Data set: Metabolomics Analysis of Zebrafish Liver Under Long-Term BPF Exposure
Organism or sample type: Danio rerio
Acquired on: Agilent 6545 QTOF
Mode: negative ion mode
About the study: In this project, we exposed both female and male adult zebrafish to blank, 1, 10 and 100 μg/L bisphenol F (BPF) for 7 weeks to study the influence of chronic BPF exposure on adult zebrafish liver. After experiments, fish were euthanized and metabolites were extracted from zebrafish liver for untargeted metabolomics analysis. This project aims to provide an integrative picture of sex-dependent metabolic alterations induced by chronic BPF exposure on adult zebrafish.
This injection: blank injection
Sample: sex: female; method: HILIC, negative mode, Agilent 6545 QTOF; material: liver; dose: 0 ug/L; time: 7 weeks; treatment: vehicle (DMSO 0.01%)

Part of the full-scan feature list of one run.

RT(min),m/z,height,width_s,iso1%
0.26,490.961,3.2e2,8,-
0.36,245.988,2.9e2,15,-
0.36,195.991,2.7e2,16,-
0.66,279.936,4.4e2,15,-
0.66,149.996,3.0e2,13,-
0.71,411.090,3.5e2,15,-
0.73,518.850,3.6e2,12,-
0.76,173.959,4.5e2,15,-
0.76,174.956,3.5e2,16,-
0.76,93.020,3.2e2,16,-
0.76,470.010,2.6e2,8,-
0.78,473.847,3.5e2,12,-
0.78,201.959,3.3e2,14,-
0.78,413.880,3.0e2,12,-
0.79,162.957,3.4e2,14,-
0.79,238.109,3.1e2,14,-
0.81,210.933,4.2e2,16,-
0.81,440.872,4.1e2,16,-
0.82,105.937,3.6e2,7,-
0.82,492.853,3.2e2,12,-
0.84,137.942,3.4e2,14,-
0.89,135.972,4.0e2,22,-
0.92,841.528,3.2e2,4,-
0.94,319.159,4.1e2,4,-
0.94,441.204,3.3e2,6,-
0.96,297.959,4.5e2,5,-
0.97,360.221,3.5e2,4,-
0.99,527.305,3.1e2,4,-
1.02,348.185,3.8e2,4,-
1.04,221.155,3.6e2,5,-
1.06,960.594,3.6e2,5,-
1.06,772.525,2.7e2,11,-
1.07,750.508,3.6e2,5,-
1.07,896.544,3.2e2,4,-
1.09,501.288,3.7e2,7,-
1.11,165.042,3.5e2,5,-
1.12,182.989,4.6e2,9,-
1.12,384.149,4.1e2,7,-
1.19,378.164,3.8e2,4,-
1.24,85.030,3.3e2,5,-
1.27,115.040,3.4e2,6,-
1.29,89.025,2.5e2,12,-
1.31,143.036,4.4e2,6,-
1.31,296.114,4.4e2,4,-
1.32,157.052,3.1e2,8,-
1.34,229.073,4.1e2,10,-
1.34,173.047,3.2e2,7,-
1.36,173.959,3.7e2,22,-
1.37,140.073,3.9e2,8,-
1.37,343.064,3.5e2,6,-
1.44,346.872,3.0e2,14,-
1.44,338.903,2.4e2,7,-
1.49,108.998,4.2e2,14,-
1.49,194.869,3.6e2,11,-
1.50,196.867,3.7e2,15,-
1.50,557.329,2.8e2,5,-
1.52,107.935,4.0e2,27,-
1.52,214.833,4.0e2,17,-
1.55,414.876,2.9e2,6,-
1.57,338.905,3.6e2,17,-
1.57,649.807,2.7e2,6,-
1.59,121.041,3.1e2,5,-
1.60,284.269,3.1e2,16,-
1.62,499.149,4.5e2,25,-
1.65,335.903,3.7e2,11,-
1.65,92.024,2.6e2,8,-
1.67,850.557,3.8e2,9,-
1.69,834.526,4.3e2,8,-
1.69,885.545,3.8e2,9,-
1.69,764.519,3.8e2,10,-
1.69,890.552,3.6e2,7,-
1.70,135.946,4.1e2,11,-
1.70,893.571,3.7e2,9,-
1.70,105.971,3.4e2,15,-
1.70,846.583,3.4e2,8,-
1.70,171.012,3.3e2,7,-
1.70,138.988,3.2e2,7,-
1.72,129.057,4.1e2,21,-
1.72,256.086,3.8e2,9,-
1.72,259.921,3.7e2,8,-
1.74,763.557,4.4e2,8,-
1.74,881.515,3.2e2,8,-
1.75,965.999,3.4e2,13,-
1.75,844.567,2.7e2,9,-
1.77,809.234,3.5e2,5,-
1.79,731.258,3.8e2,5,-
1.84,149.996,3.4e2,29,-
1.85,157.052,4.4e2,8,-
1.85,173.046,2.9e2,7,-
1.87,125.901,4.1e2,43,-
1.87,171.141,2.8e2,8,-
1.89,215.054,4.4e2,13,-
1.90,101.025,3.6e2,7,-
1.94,284.269,3.8e2,46,-
1.94,190.055,3.6e2,5,-
1.94,546.201,3.6e2,4,-
1.95,89.026,3.6e2,15,-
1.97,499.150,4.1e2,48,-
1.97,96.961,3.7e2,9,-
1.99,191.003,3.7e2,6,-
